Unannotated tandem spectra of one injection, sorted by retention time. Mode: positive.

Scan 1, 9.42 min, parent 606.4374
#m/e	Rel. Int.
187.1526	3
217.1567	8
235.1392	4
258.1486	7
276.1582	10
277.1621	4
281.1505	4
289.0803	5
295.2064	100
322.1694	4
323.1703	5
336.1771	8
356.1175	15
387.2308	4
443.2946	6
494.3114	3
513.4424	4
559.4521	7

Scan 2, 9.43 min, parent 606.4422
#m/e	Rel. Int.
201.1614	9
217.1242	6
217.1590	10
227.1762	9
231.1758	7
241.1930	5
247.1673	6
258.1449	7
276.1585	7
281.1552	12
295.2056	100
323.1657	11
336.1881	6
356.1225	6
387.2323	8
389.3120	5
434.2966	8
435.2916	5
541.4373	5
547.2947	5
551.4332	5
559.4495	11

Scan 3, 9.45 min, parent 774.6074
#m/e	Rel. Int.
184.0735	100
223.2027	33
259.2415	63
276.2670	66
277.2512	82
278.2583	19
282.2803	90
294.2771	80
295.2772	35
300.2879	66
301.2968	21
338.3073	23
410.3779	18
411.3610	17
547.5331	16
558.5188	44
559.5256	20
575.5008	99
576.5328	84
577.5347	21
594.5469	66
595.5549	19

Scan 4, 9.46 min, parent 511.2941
#m/e	Rel. Int.
239.1428	6
258.2240	4
273.2610	4
281.2104	6
293.1823	7
309.1724	6
314.1747	7
324.1451	9
331.2085	5
366.1474	6
394.2008	6
399.1735	6
413.3602	4
429.1687	8
437.3456	4
465.4220	7
480.2094	5
489.4731	4
508.3516	5
509.3100	8
509.3812	7
511.2891	100

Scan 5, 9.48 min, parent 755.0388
#m/e	Rel. Int.
184.0748	100
186.1217	20
233.1709	37
234.1797	18
309.2186	11
331.2069	13
338.3231	14
353.1698	18
389.2475	31
407.2975	12
436.2285	16
447.2954	45
505.3295	26
506.3383	20
563.3749	55
621.4137	33
622.4288	11
679.4623	26
680.4618	16
694.5237	18
737.4966	25
752.5413	11

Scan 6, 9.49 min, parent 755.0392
#m/e	Rel. Int.
184.0757	100
186.1249	19
251.1845	19
262.1944	14
291.2089	19
334.1659	19
362.1582	15
371.2478	16
378.3792	17
390.2601	14
429.2756	14
447.2897	52
465.3305	22
505.3298	59
506.3246	14
563.3820	25
617.5967	17
621.4183	34
677.4288	13
679.4528	27
737.4965	18
752.4603	16

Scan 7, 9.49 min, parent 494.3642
#m/e	Rel. Int.
201.0841	1
205.1017	2
241.1946	3
246.1101	2
247.1209	1
274.1396	5
275.1454	1
330.2007	2
368.2361	2
368.2958	4
369.2294	6
369.3065	2
370.2346	7
371.2792	1
406.2829	2
424.2815	14
425.2852	2
448.3538	1
466.3676	3
476.3507	5
477.3570	4
494.3618	100

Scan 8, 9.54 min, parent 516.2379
#m/e	Rel. Int.
217.1630	9
237.1265	100
238.1350	13
238.1642	12
241.1876	8
251.0428	11
264.1467	11
265.1951	9
278.1685	23
279.1730	15
293.1918	35
294.1952	14
300.0587	13
309.1801	9
333.2968	11
349.2503	55
356.1117	20
357.1108	8
382.1321	10
412.1800	26
458.1689	10
516.2324	12

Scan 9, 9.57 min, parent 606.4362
#m/e	Rel. Int.
193.0248	7
203.1771	7
235.1420	7
258.1454	7
260.1667	6
276.1595	40
280.1527	14
281.1379	6
286.1483	7
304.1536	31
312.1995	6
322.1619	100
323.1687	11
388.2878	10
430.3194	6
433.2992	7
434.2883	25
435.2939	12
513.4400	7
546.4105	6
559.4590	15
606.4277	6

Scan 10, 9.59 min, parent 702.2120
#m/e	Rel. Int.
223.0637	22
224.0658	9
225.0440	17
266.9995	7
281.0493	15
285.0098	34
286.0100	7
299.0612	53
300.0607	12
301.0613	11
341.0184	23
342.0158	7
355.0689	100
356.0688	38
357.0686	16
359.0274	50
360.0266	13
361.0308	10
371.1008	11
373.0827	11
429.0895	13
430.0878	9

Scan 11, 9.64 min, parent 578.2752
#m/e	Rel. Int.
189.1264	5
207.1378	100
208.1411	11
272.2145	3
299.1628	20
316.0835	14
341.2074	5
355.2303	9
356.1100	39
357.1165	15
358.1044	9
462.2502	3
466.1531	18
522.2109	53
523.2154	22
524.2227	8

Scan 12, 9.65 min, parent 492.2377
#m/e	Rel. Int.
193.1045	20
202.0707	43
203.0361	17
212.1209	14
213.1271	13
214.0703	18
250.0715	15
251.0815	14
257.1620	15
280.0829	14
284.2868	15
307.1469	19
318.7892	14
324.1824	25
336.8005	16
346.1267	100
347.1297	60
349.1178	16
357.2286	95
432.1887	15
459.4746	15
490.4507	18

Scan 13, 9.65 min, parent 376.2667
#m/e	Rel. Int.
179.9966	8
183.1134	9
187.1459	5
193.0992	5
198.1423	5
199.9596	5
230.1537	6
231.1753	6
233.9363	6
257.1994	7
263.1529	6
269.2006	6
281.2262	8
294.1898	100
295.1966	34
297.0737	5
330.3073	6
336.2699	9
347.0692	7
363.1938	9
374.1964	5
376.2651	89

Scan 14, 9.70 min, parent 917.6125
#m/e	Rel. Int.
415.1726	100
416.1752	18
471.2374	71
472.2378	24
527.2972	65
528.3051	23
563.2274	15
564.2313	8
581.2388	23
582.2391	12
583.3551	9
584.3651	6
619.2865	12
620.3007	6
637.3018	8
675.3513	23
676.3485	7
731.4067	12
732.4138	9
750.5455	23
751.5644	7
843.5330	5

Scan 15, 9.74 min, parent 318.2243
#m/e	Rel. Int.
205.0839	1
222.1576	1
234.1367	1
259.1839	1
263.2072	1
270.1109	1
316.1761	1
316.3221	1
318.2239	100

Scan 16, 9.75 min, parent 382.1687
#m/e	Rel. Int.
165.9806	7
199.9654	100
200.9668	11
201.9637	13
297.2953	5

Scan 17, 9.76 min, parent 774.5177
#m/e	Rel. Int.
184.0732	82
276.2680	12
277.2283	10
289.1633	12
313.2021	14
353.1730	12
355.0640	12
389.2611	10
399.2571	9
479.3718	11
575.5026	51
576.5010	9
593.4596	10
603.5485	9
652.4648	11
680.4604	9
712.4905	17
714.4927	19
715.4834	10
737.5090	15
772.4915	22
774.5143	100

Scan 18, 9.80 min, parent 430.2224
#m/e	Rel. Int.
167.9931	17
169.9994	5
180.9936	4
186.1330	5
189.1279	4
197.1005	7
203.1397	3
239.1149	5
253.2111	3
262.2506	5
293.2164	4
311.2754	4
317.1003	4
322.0249	6
327.0291	4
335.1271	3
376.1678	4
377.1678	3
410.3497	4
427.2904	3
428.4006	6
430.2232	100

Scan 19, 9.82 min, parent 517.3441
#m/e	Rel. Int.
208.1385	5
215.1461	5
233.2254	6
238.2136	5
251.0485	54
252.0458	11
254.0549	5
254.1603	13
294.1876	5
307.1081	100
308.1039	10
308.1369	4
323.1166	6
346.2335	5
363.1735	95
364.1783	23
377.1851	5
377.2948	4
381.1888	5
391.2043	6
405.2238	4
419.2293	6

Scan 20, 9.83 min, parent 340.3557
#m/e	Rel. Int.
199.9654	10
256.2636	100
257.2645	21
258.2689	8
270.2754	19
272.9247	6
329.0566	11
338.3456	33
340.3548	88

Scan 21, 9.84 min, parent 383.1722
#m/e	Rel. Int.
165.9789	4
166.9854	6
167.9865	4
199.9654	100
200.9681	9
201.9622	19
298.3097	42
299.3130	21
300.3206	6
380.3862	14

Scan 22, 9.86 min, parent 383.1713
#m/e	Rel. Int.
165.9803	4
166.9898	6
199.9651	89
200.9675	12
201.9648	8
298.3106	100
299.3138	35
300.3180	8
380.3910	9
381.3929	9

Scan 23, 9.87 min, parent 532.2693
#m/e	Rel. Int.
182.0747	15
213.1601	14
219.1716	14
223.1114	14
225.1186	17
225.1663	16
239.1436	89
240.1495	27
251.0408	14
260.0209	18
295.2031	17
296.2108	17
297.2131	18
316.0820	84
317.0848	16
318.0812	20
363.1779	64
364.1715	17
476.2126	100
477.2105	16
478.2216	21
532.2663	71

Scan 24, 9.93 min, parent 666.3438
#m/e	Rel. Int.
217.1574	5
247.2018	6
273.2204	4
295.2056	4
300.0653	4
316.0768	13
337.2133	6
351.2672	100
352.2728	26
353.2765	4
356.1142	14
357.1196	6
499.3511	11
500.3643	7
610.2710	7
612.2836	3
664.4711	3
666.3410	37

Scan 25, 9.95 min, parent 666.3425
#m/e	Rel. Int.
200.1506	3
209.1224	4
247.2044	3
248.2110	5
295.2040	5
307.1689	4
337.2094	4
337.2355	3
338.2900	4
351.2671	100
352.2687	24
356.1143	17
387.2356	4
405.1195	3
407.2228	4
428.3727	3
499.3560	16
552.3223	4
552.3550	4
610.2719	6
664.4868	4
666.3406	42

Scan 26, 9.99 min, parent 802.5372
#m/e	Rel. Int.
184.0699	42
187.0867	14
323.1440	13
335.2315	14
345.2576	21
362.1465	16
465.2431	22
479.3287	14
506.3312	15
575.4950	14
597.4928	70
599.5108	15
619.4622	100
620.4695	72
621.4863	17
712.4864	22
721.4235	15
743.4660	87
744.4618	35
745.4617	20
796.5620	15
802.5447	75

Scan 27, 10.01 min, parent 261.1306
#m/e	Rel. Int.
168.0811	12
183.0882	6
184.1071	24
185.0964	15
186.0507	7
189.0904	12
203.1179	8
217.1451	8
224.1304	4
259.1159	6
261.1296	100

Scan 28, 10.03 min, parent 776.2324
#m/e	Rel. Int.
184.0729	40
223.0639	17
225.0419	10
266.9995	6
281.0502	15
285.0092	16
297.0811	6
299.0612	39
300.0618	9
301.0567	8
341.0179	12
355.0696	100
356.0692	28
357.0663	14
359.0285	35
360.0294	14
361.0258	11
371.0988	14
372.1038	8
373.0840	9
429.0879	21
430.0895	10

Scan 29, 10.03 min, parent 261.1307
#m/e	Rel. Int.
189.1347	4
192.8712	10
221.2018	10
261.1319	100

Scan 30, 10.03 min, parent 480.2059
#m/e	Rel. Int.
168.0485	7
169.9865	5
179.1780	8
197.0945	10
197.1388	8
197.9583	7
200.9490	6
207.1704	7
226.2185	12
261.2146	7
267.2094	5
278.0951	6
296.2096	6
298.1758	8
313.2289	10
355.3352	7
396.4189	100
397.4189	31
399.4296	8
478.3971	6
478.5005	28
480.2037	58

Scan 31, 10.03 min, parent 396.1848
#m/e	Rel. Int.
166.9870	10
167.9820	5
173.0947	4
194.0978	4
199.9642	100
200.9727	5
201.9626	7
207.0838	4
222.0882	3
224.1434	4
225.1628	4
268.1815	4
278.2022	5
312.3207	4
316.2607	4
322.2523	4
324.2640	3
335.8998	4
340.3497	5
369.2689	5
394.2063	5
394.3449	82

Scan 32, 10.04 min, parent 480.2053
#m/e	Rel. Int.
197.1311	8
197.9483	8
198.9451	9
199.9598	9
225.2279	8
277.1973	9
279.2274	18
282.2763	8
295.2065	37
298.3232	9
313.2256	10
340.3603	11
367.2054	10
396.4179	100
397.4222	50
397.4797	13
398.4269	6
448.3889	7
476.4832	8
478.4328	12
478.4974	41
480.2050	53

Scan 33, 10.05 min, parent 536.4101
#m/e	Rel. Int.
170.9996	16
181.0993	17
190.0523	15
204.0979	22
207.0979	17
220.1337	17
251.0516	43
254.0485	17
281.1584	17
282.2803	63
291.0992	61
322.2473	16
365.1599	16
373.1752	44
384.2490	21
391.2006	18
406.3027	16
436.3191	61
454.3349	100
455.3210	19
506.3979	36
536.4136	68

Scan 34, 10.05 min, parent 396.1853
#m/e	Rel. Int.
166.9851	5
167.0013	5
189.1194	5
199.9649	100
200.9681	6
201.9573	4
212.2358	4
225.2221	5
282.2863	3
316.2591	6
322.2469	5
394.3457	59
394.4683	3

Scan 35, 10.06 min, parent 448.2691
#m/e	Rel. Int.
167.9958	100
179.9957	52
180.0277	9
198.1073	10
203.1066	10
208.1421	8
221.1293	8
224.0714	12
245.2297	8
289.2137	12
310.2745	6
340.3055	9
369.3882	7
373.2165	10
398.3771	6
418.3710	6
431.2667	8
433.4337	5
445.2636	6
445.3142	7
445.3423	12
446.3536	7

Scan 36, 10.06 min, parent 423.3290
#m/e	Rel. Int.
181.0708	23
189.1264	9
191.1395	8
223.1133	42
231.2109	13
235.1497	8
235.2045	8
237.1348	18
251.1278	9
284.0672	7
293.1907	20
294.1951	9
295.1921	7
311.2029	8
312.1965	10
321.2618	9
335.2375	42
336.2369	20
349.2584	11
350.2674	8
405.3166	14
423.3268	100

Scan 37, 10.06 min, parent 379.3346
#m/e	Rel. Int.
183.1232	27
184.1210	33
185.1329	20
196.0852	12
197.1343	31
203.1766	12
211.1472	20
213.1589	16
225.1598	18
239.1719	19
241.1926	17
253.1934	21
256.2638	82
260.2576	32
264.1668	17
265.1996	22
298.3134	33
299.3147	28
364.3007	20
377.1734	28
377.3600	14
379.3315	100

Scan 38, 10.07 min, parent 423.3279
#m/e	Rel. Int.
181.0679	9
182.0650	3
195.0853	7
207.0564	5
211.0949	5
217.1614	5
223.1168	15
224.1152	5
237.1335	20
238.1296	6
251.1475	5
269.1983	4
293.1899	28
296.0511	4
311.1937	4
335.2375	30
336.2381	5
349.2549	4
363.0991	3
377.1799	4
405.3124	5
423.3274	100

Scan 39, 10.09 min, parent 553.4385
#m/e	Rel. Int.
175.1109	5
191.1426	100
192.1474	14
207.0305	5
218.0714	5
220.2147	5
222.1277	5
263.2521	5
263.2715	6
267.2202	4
269.1873	5
273.1245	16
279.2289	5
282.2216	5
299.0687	5
375.3250	4
423.3605	4
428.3328	6
430.3470	4
473.3413	5
550.6243	5
551.6336	6

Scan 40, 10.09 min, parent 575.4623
#m/e	Rel. Int.
195.1157	15
211.1027	11
225.1716	13
250.0460	12
251.0421	12
273.0236	15
273.2272	14
290.1323	13
296.2574	11
319.2814	13
320.2253	12
356.2579	16
377.3103	16
378.3209	12
389.3583	13
391.1935	22
410.1529	21
440.2682	13
447.1249	13
517.3435	17
543.4499	15
575.4580	100

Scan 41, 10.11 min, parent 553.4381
#m/e	Rel. Int.
177.1242	4
191.1429	100
192.1444	16
209.1235	4
243.2030	5
273.1433	4
279.2360	8
280.2362	5
282.2749	4
282.3046	4
287.1623	4
309.2292	4
315.2211	4
319.3341	4
327.2015	5
360.1951	4
382.3245	4
388.2961	4
434.3227	4
533.5873	5
550.6267	12
550.8759	5

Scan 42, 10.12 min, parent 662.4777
#m/e	Rel. Int.
187.1524	8
253.2067	9
257.2273	100
285.2216	8
303.2371	20
324.1427	18
341.2081	8
352.1843	7
363.1796	10
466.3205	10
495.2642	25
520.4989	13
550.3696	16
551.3251	10
552.3533	28
553.3723	8
565.2061	8
604.4771	8
607.3742	10
623.4579	11
624.4843	10
659.4881	10

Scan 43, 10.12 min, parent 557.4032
#m/e	Rel. Int.
188.1243	8
191.1429	18
192.1472	12
209.1035	8
221.0996	12
231.1777	15
247.2052	21
249.2137	11
259.0799	9
262.2586	11
333.2210	9
351.2355	31
352.2478	9
371.1973	25
427.2641	36
483.3273	9
484.3294	8
501.3415	100
502.3449	38
503.3462	8
554.3253	8
557.4044	50

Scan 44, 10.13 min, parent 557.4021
#m/e	Rel. Int.
182.1053	12
192.1457	13
193.0978	10
223.0645	11
231.1746	30
237.1187	10
241.2161	10
247.2055	33
257.2232	10
262.2469	13
281.1546	13
282.1569	11
351.2327	42
394.2799	11
427.2636	14
483.3242	11
501.3379	100
502.3356	35
503.3362	12
539.3809	10
555.4742	15
557.4041	63

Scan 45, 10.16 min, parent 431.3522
#m/e	Rel. Int.
167.0689	44
167.9925	67
168.9950	34
169.9949	37
175.1503	37
176.1230	46
189.0871	34
190.1043	40
191.1059	100
193.0863	41
205.1191	46
207.1023	75
217.1243	55
235.1376	43
249.1813	43
252.2363	50
317.2075	37
375.2919	38
429.2820	85
429.3541	47
429.4221	34
431.3550	76

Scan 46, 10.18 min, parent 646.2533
#m/e	Rel. Int.
173.1299	4
190.1233	13
213.1644	3
226.1247	8
233.1512	4
237.1207	4
245.1138	5
247.1662	3
250.2244	4
257.2245	7
286.1440	21
287.1417	4
303.2338	10
304.1507	7
322.1625	11
350.1531	5
378.2294	12
406.2240	12
463.2986	3
480.3250	4
490.3490	4
646.2564	100

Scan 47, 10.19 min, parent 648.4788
#m/e	Rel. Int.
188.1058	12
190.1222	22
241.1932	10
245.1159	12
257.2270	27
265.1763	13
267.2101	9
281.1309	9
286.1442	38
303.2278	42
304.1540	38
304.2394	11
305.1557	9
314.1387	9
322.1624	34
348.2585	8
378.2259	43
406.2327	23
434.2964	14
480.3498	10
490.3520	10
646.2584	100

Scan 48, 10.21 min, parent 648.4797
#m/e	Rel. Int.
177.1271	10
190.1191	9
235.1346	10
236.1421	10
245.1237	9
257.2235	12
286.1449	54
287.1493	12
303.2276	35
304.1491	29
305.1574	13
322.1645	26
350.1749	11
378.2381	24
383.3917	9
384.3079	12
434.2861	16
435.3837	9
462.2869	13
619.4673	13
646.2554	100
648.4850	12

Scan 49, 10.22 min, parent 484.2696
#m/e	Rel. Int.
168.0067	10
191.1431	65
192.1500	10
208.0251	11
213.1399	9
233.1870	9
260.0175	25
313.2563	11
316.0811	100
317.0818	24
318.0845	6
329.2363	8
424.3900	5
428.2009	30
429.2093	16
430.1974	6
431.3630	6
435.3921	5
451.3746	5
464.3439	6
481.5192	12
484.2639	66

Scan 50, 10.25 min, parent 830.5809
#m/e	Rel. Int.
289.1565	7
331.1945	6
335.1713	15
385.2532	6
475.1750	5
549.2971	6
551.3710	6
575.5004	14
582.3018	6
599.5055	14
621.4727	10
647.5078	7
650.5030	6
705.5003	8
719.4715	6
731.5803	6
770.5571	13
775.5609	6
827.5943	8
828.5657	14
828.6009	20
830.5781	100

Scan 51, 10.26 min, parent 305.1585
#m/e	Rel. Int.
176.8620	9
195.0733	14
204.1765	15
232.1608	11
248.0307	7
260.8821	9
265.1517	18
289.2327	11
303.1465	7
305.1572	100

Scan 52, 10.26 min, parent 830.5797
#m/e	Rel. Int.
217.1212	8
233.1332	5
236.0327	13
286.1279	5
288.1647	10
291.1205	5
334.1656	11
335.1801	6
345.0935	5
351.2273	5
352.1770	5
465.3224	12
599.5048	19
600.5024	5
621.4814	6
658.4343	8
705.5175	5
770.5502	14
827.6104	17
828.5836	11
828.6278	14
830.5777	100

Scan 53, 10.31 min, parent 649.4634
#m/e	Rel. Int.
211.0573	4
211.1134	4
213.0755	12
261.2401	4
264.1312	4
286.1404	6
304.1505	7
335.2296	4
336.2577	4
363.3460	4
366.1338	3
377.1891	4
476.3382	4
535.3298	5
537.3400	15
538.3622	7
589.4242	4
603.3406	4
646.2608	9
647.2615	11
647.4596	21
649.4644	100

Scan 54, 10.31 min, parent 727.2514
#m/e	Rel. Int.
202.1244	5
231.1755	6
233.9609	4
234.2215	4
237.0838	6
239.0904	6
248.1272	12
262.1400	4
288.1103	4
292.2292	3
294.1330	17
330.0955	4
336.1349	4
356.1124	8
357.1143	4
358.1091	3
493.3917	3
560.2645	100
561.2670	45
562.2742	12
563.2593	6

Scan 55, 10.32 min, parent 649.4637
#m/e	Rel. Int.
211.0578	6
213.0797	10
215.0408	5
229.0719	5
257.1907	5
286.1464	5
337.2661	5
339.1267	5
362.3459	8
365.1953	10
379.2419	6
425.2074	7
480.3747	5
535.3270	15
537.3317	37
538.3413	10
587.4235	5
589.4437	7
646.2460	10
647.2475	7
647.4476	36
649.4622	100

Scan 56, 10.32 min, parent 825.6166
#m/e	Rel. Int.
260.1671	9
288.1593	14
290.1861	6
306.1686	19
316.1499	18
323.1983	10
332.1476	6
334.1634	100
335.1656	19
343.1666	10
350.1574	7
352.1770	66
353.1783	12
390.2046	7
410.2128	6
473.3039	13
474.3052	11
509.2623	8
527.3467	6
529.3691	16
530.3732	8
553.9985	6

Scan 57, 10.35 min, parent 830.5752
#m/e	Rel. Int.
277.1048	9
311.1138	5
325.3010	5
334.1676	21
335.1634	6
409.2554	5
474.3091	6
575.3486	5
599.4992	8
600.5029	7
717.4481	5
718.4571	7
754.4912	7
755.4980	28
756.5099	7
770.5507	7
771.5370	6
772.5674	10
774.5350	5
812.5605	5
828.5847	9
830.5717	100

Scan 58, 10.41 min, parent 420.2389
#m/e	Rel. Int.
167.9972	52
168.9858	21
191.0339	12
215.9519	14
280.2657	8
284.3045	14
293.9794	20
328.9865	15
333.1440	11
343.0748	14
362.2014	9
367.2250	10
367.3675	9
390.2860	7
402.2350	9
407.2818	7
416.3720	16
420.2398	100

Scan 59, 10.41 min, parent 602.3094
#m/e	Rel. Int.
175.1080	29
186.1352	15
189.1909	14
205.1592	14
231.1711	13
257.2361	14
271.2102	14
273.1786	28
287.2354	100
288.2383	28
295.2040	16
303.2383	17
313.2660	21
356.1131	30
380.2671	23
435.3225	21
438.3026	14
464.3715	15
490.1854	17
599.4859	22
600.4784	17
602.3178	34

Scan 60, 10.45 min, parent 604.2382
#m/e	Rel. Int.
176.1084	13
177.1243	15
178.1322	14
236.2102	16
248.0075	14
257.2280	13
261.2137	13
287.2597	15
321.2486	14
332.0256	100
334.0247	32
349.2915	13
381.0985	15
387.2349	15
425.2930	13
447.3025	15
464.2860	14
465.2806	19
563.3714	14
601.3346	33
602.3336	58
602.4415	25

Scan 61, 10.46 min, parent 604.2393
#m/e	Rel. Int.
165.0409	10
166.0430	7
198.9574	5
199.9638	8
202.1643	6
217.1077	6
231.1705	9
232.0294	5
249.1978	6
268.1758	6
270.2540	7
285.2265	7
291.1649	7
332.0223	100
333.0346	11
334.0145	6
419.3091	6
442.3421	6
601.3367	14
601.4794	10
602.3464	20
602.4822	11

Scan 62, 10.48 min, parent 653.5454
#m/e	Rel. Int.
165.0608	7
185.1263	5
190.0864	11
208.1367	6
220.0993	21
238.1056	6
262.1074	70
263.1104	10
263.2343	7
264.1238	100
265.1271	23
280.1182	28
282.1356	9
291.0042	5
332.2933	8
335.1589	5
370.2595	6
432.2420	7
470.2631	5
544.3581	12
545.3618	10
594.5016	8

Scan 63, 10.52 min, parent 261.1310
#m/e	Rel. Int.
167.0704	8
167.9926	9
184.0933	18
192.8658	10
222.1176	8
244.1418	5
261.1318	100

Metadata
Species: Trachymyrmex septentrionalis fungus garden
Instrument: maXis
Material: fungus garden
Extract: dichloromethane/methanol
Method: C18 reversed phase, ESI, maXis Q-TOF
Dataset: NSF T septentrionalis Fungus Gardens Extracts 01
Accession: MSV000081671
